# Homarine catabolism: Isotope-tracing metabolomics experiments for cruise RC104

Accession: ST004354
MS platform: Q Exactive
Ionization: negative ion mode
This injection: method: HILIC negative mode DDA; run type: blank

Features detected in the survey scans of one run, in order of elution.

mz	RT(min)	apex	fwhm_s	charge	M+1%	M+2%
61.014	9.19	2.8e4	52	-	-	-
231.934	9.19	2.3e4	28	-	-	-
96.934	9.19	1.8e4	41	-	-	-
158.007	9.22	7.4e4	466	-	-	-
177.077	9.22	1.8e4	10	-	-	-
180.841	9.24	9.3e4	40	-	-	-
245.808	9.24	6.2e4	46	-	-	-
211.279	9.24	5.3e4	19	-	-	-
212.874	9.24	5.1e4	47	-	-	-
80.728	9.24	2.1e4	45	-	-	-
388.639	9.24	2.0e4	23	-	-	-
206.162	9.24	2.0e4	29	-	-	-
81.104	9.24	1.9e4	15	-	-	-
79.099	9.24	1.7e4	18	-	-	-
304.729	9.24	1.6e4	15	-	-	-
129.958	9.24	1.5e4	5	-	-	-
138.019	9.26	1.7e4	6	-	-	-
200.796	9.26	1.6e4	34	-	-	-
121.003	9.26	1.5e4	10	-	-	-
393.664	9.28	6.7e4	36	-	-	-
300.684	9.28	4.8e4	15	-	-	-
80.911	9.28	4.6e4	13	-	-	-
61.001	9.28	2.1e4	41	-	-	-
167.851	9.30	4.4e4	47	-	-	-
98.948	9.30	2.6e4	46	-	-	-
221.154	9.30	2.1e4	61	-	-	-
160.953	9.30	1.4e4	18	-	-	-
141.000	9.32	7.3e4	8	-	-	-
61.036	9.32	3.1e4	8	-	-	-
93.044	9.32	1.8e4	20	-	-	-
290.695	9.32	1.6e4	30	-	-	-
139.974	9.32	1.5e4	16	-	-	-
157.011	9.32	1.3e4	14	-	-	-
178.843	9.34	9.1e4	20	-	-	-
68.013	9.34	8.9e4	7	-	-	-
65.013	9.34	8.8e4	5	-	-	-
107.024	9.34	6.3e4	7	-	-	-
99.019	9.34	5.6e4	18	-	-	-
111.055	9.34	5.1e4	22	-	-	-
97.039	9.34	4.3e4	30	-	-	-
279.755	9.34	4.0e4	25	-	-	-
94.912	9.34	3.9e4	29	-	-	-
172.062	9.34	3.8e4	13	-	-	-
108.019	9.34	3.6e4	24	-	-	-
96.910	9.34	3.6e4	49	-	-	-
280.714	9.34	3.4e4	13	-	-	-
134.071	9.34	3.1e4	44	-	-	-
96.008	9.34	2.5e4	59	-	-	-
348.731	9.34	1.6e4	8	-	-	-
143.914	9.34	1.6e4	30	-	-	-
346.733	9.34	1.4e4	11	-	-	-
216.897	9.37	4.9e4	69	-	-	-
220.893	9.37	4.6e4	68	-	-	-
96.984	9.37	2.0e4	24	-	-	-
171.847	9.37	1.9e4	24	-	-	-
469.643	9.37	1.5e4	9	-	-	-
354.877	9.38	5.0e4	22	-	-	-
212.017	9.38	3.5e4	26	-	-	-
61.016	9.38	2.9e4	16	-	-	-
467.645	9.38	1.9e4	24	-	-	-
61.027	9.38	1.4e4	13	-	-	-
306.678	9.40	9.4e4	51	-	-	-
78.913	9.40	3.4e4	36	-	-	-
360.871	9.40	3.2e4	62	-	-	-
122.035	9.42	9.2e4	5	-	-	-
226.760	9.42	8.6e4	55	-	-	-
118.040	9.42	6.2e4	5	-	-	-
130.040	9.42	6.0e4	5	-	-	-
110.035	9.42	6.0e4	15	-	-	-
124.050	9.42	5.7e4	5	-	-	-
175.062	9.42	5.1e4	24	-	-	-
107.024	9.42	5.0e4	14	-	-	-
308.676	9.42	4.3e4	51	-	-	-
177.077	9.42	3.8e4	4	-	-	-
146.071	9.42	3.8e4	24	-	-	-
123.019	9.42	2.4e4	15	-	-	-
133.040	9.42	2.1e4	6	-	-	-
160.848	9.42	2.1e4	18	-	-	-
292.005	9.42	1.9e4	15	-	-	-
94.028	9.42	1.8e4	20	-	-	-
132.019	9.42	1.2e4	6	-	-	-
93.016	9.45	2.4e4	40	-	-	-
154.884	9.45	1.9e4	7	-	-	-
152.886	9.45	1.8e4	36	-	-	-
136.908	9.45	1.5e4	30	-	-	-
358.855	9.45	1.5e4	19	-	-	-
216.800	9.47	2.0e4	44	-	-	-
235.930	9.47	1.8e4	19	-	-	-
212.026	9.47	1.7e4	52	-	-	-
138.906	9.47	1.7e4	29	-	-	-
358.873	9.49	1.0e5	54	-	-	-
141.000	9.49	7.0e4	43	-	-	-
121.028	9.49	3.2e4	9	-	-	-
123.683	9.49	1.2e4	33	-	-	-
356.875	9.51	1.0e5	51	-	-	-
61.015	9.51	3.2e4	19	-	-	-
265.922	9.51	1.6e4	13	-	-	-
184.882	9.51	1.2e4	10	-	-	-
120.055	9.53	1.1e5	9	-	-	-
277.757	9.53	6.6e4	48	-	-	-
169.849	9.53	5.3e4	48	-	-	-
173.082	9.53	2.5e4	34	-	-	-
162.900	9.53	2.4e4	33	-	-	-
198.824	9.53	1.9e4	19	-	-	-
199.170	9.53	1.8e4	58	-	-	-
168.049	9.53	1.7e4	17	-	-	-
158.071	9.53	1.5e4	10	-	-	-
160.948	9.53	1.3e4	12	-	-	-
148.051	9.56	1.1e5	9	-	-	-
105.044	9.56	9.7e4	9	-	-	-
130.040	9.56	9.7e4	8	-	-	-
136.050	9.56	9.5e4	9	-	-	-
121.051	9.56	8.9e4	9	-	-	-
118.040	9.56	8.5e4	8	-	-	-
150.066	9.56	8.2e4	9	-	-	-
171.067	9.56	8.2e4	14	-	-	-
163.061	9.56	7.8e4	11	-	-	-
157.051	9.56	7.6e4	9	-	-	-
133.051	9.56	7.1e4	8	-	-	-
86.023	9.56	6.4e4	38	-	-	-
137.034	9.56	6.2e4	20	-	-	-
95.024	9.56	5.6e4	16	-	-	-
147.066	9.56	5.1e4	16	-	-	-
65.997	9.56	4.4e4	14	-	-	-
61.998	9.56	4.2e4	20	-	-	-
93.008	9.56	4.0e4	18	-	-	-
146.035	9.56	3.5e4	9	-	-	-
114.018	9.56	3.5e4	7	-	-	-
108.055	9.56	3.5e4	33	-	-	-
111.019	9.56	3.5e4	11	-	-	-
121.039	9.56	3.4e4	10	-	-	-
160.051	9.56	2.9e4	29	-	-	-
149.046	9.56	2.9e4	8	-	-	-
100.039	9.56	2.6e4	70	-	-	-
122.966	9.56	2.5e4	33	-	-	-
210.078	9.56	2.4e4	10	-	-	-
140.045	9.56	2.3e4	12	-	-	-
119.024	9.56	2.3e4	10	-	-	-
173.046	9.56	2.2e4	21	-	-	-
166.061	9.56	2.2e4	15	-	-	-
61.004	9.56	1.9e4	33	-	-	-
224.815	9.56	1.9e4	22	-	-	-
190.072	9.56	1.6e4	15	-	-	-
162.959	9.56	1.6e4	18	-	-	-
196.800	9.56	1.5e4	7	-	-	-
61.991	9.56	1.5e4	18	-	-	-
99.924	9.56	1.4e4	19	-	-	-
117.019	9.56	1.4e4	5	-	-	-
98.035	9.56	1.3e4	10	-	-	-
61.017	9.58	4.5e4	5	-	-	-
120.908	9.58	4.4e4	9	-	-	-
114.055	9.58	2.8e4	13	-	-	-
295.689	9.58	2.8e4	43	-	-	-
119.060	9.58	2.2e4	13	-	-	-
115.039	9.58	1.7e4	39	-	-	-
93.044	9.58	1.5e4	15	-	-	-
61.005	9.58	1.5e4	7	-	-	-
212.094	9.60	9.3e4	12	-	-	-
134.035	9.60	8.0e4	9	-	-	-
159.067	9.60	5.9e4	8	-	-	-
186.078	9.60	5.3e4	10	-	-	-
90.008	9.60	4.8e4	10	-	-	-
162.066	9.60	4.6e4	22	-	-	-
144.056	9.60	3.4e4	22	-	-	-
125.034	9.60	3.3e4	24	-	-	-
116.024	9.60	3.3e4	21	-	-	-
202.073	9.60	3.0e4	16	-	-	-
187.062	9.60	2.6e4	21	-	-	-
140.964	9.60	2.6e4	28	-	-	-
184.062	9.60	2.0e4	12	-	-	-
146.965	9.60	1.7e4	38	-	-	-
248.973	9.60	1.6e4	13	-	-	-
127.050	9.60	1.6e4	10	-	-	-
80.929	9.60	1.5e4	17	-	-	-
164.045	9.60	1.5e4	12	-	-	-
240.815	9.60	1.4e4	9	-	-	-
74.992	9.62	9.9e4	93	-	-	-
329.657	9.62	6.0e4	7	-	-	-
212.131	9.62	4.0e4	49	-	-	-
117.018	9.62	1.3e4	11	-	-	-
331.655	9.64	5.9e4	10	-	-	-
345.718	9.64	5.7e4	8	-	-	-
347.716	9.64	4.9e4	6	-	-	-
121.028	9.64	3.2e4	6	-	-	-
343.721	9.64	2.0e4	8	-	-	-
116.958	9.64	2.0e4	15	-	-	-
166.956	9.64	1.4e4	16	-	-	-
61.984	9.64	1.3e4	10	-	-	-
285.707	9.65	8.9e4	8	-	-	-
287.705	9.65	8.1e4	6	-	-	-
165.893	9.65	6.9e4	32	-	-	-
283.710	9.65	3.8e4	9	-	-	-
333.652	9.65	3.1e4	7	-	-	-
289.702	9.65	2.6e4	8	-	-	-
76.990	9.65	2.0e4	57	-	-	-
144.920	9.65	1.7e4	10	-	-	-
61.008	9.65	1.6e4	19	-	-	-
163.895	9.68	8.9e4	30	-	-	-
165.018	9.68	3.9e4	34	-	-	-
254.734	9.68	3.8e4	12	-	-	-
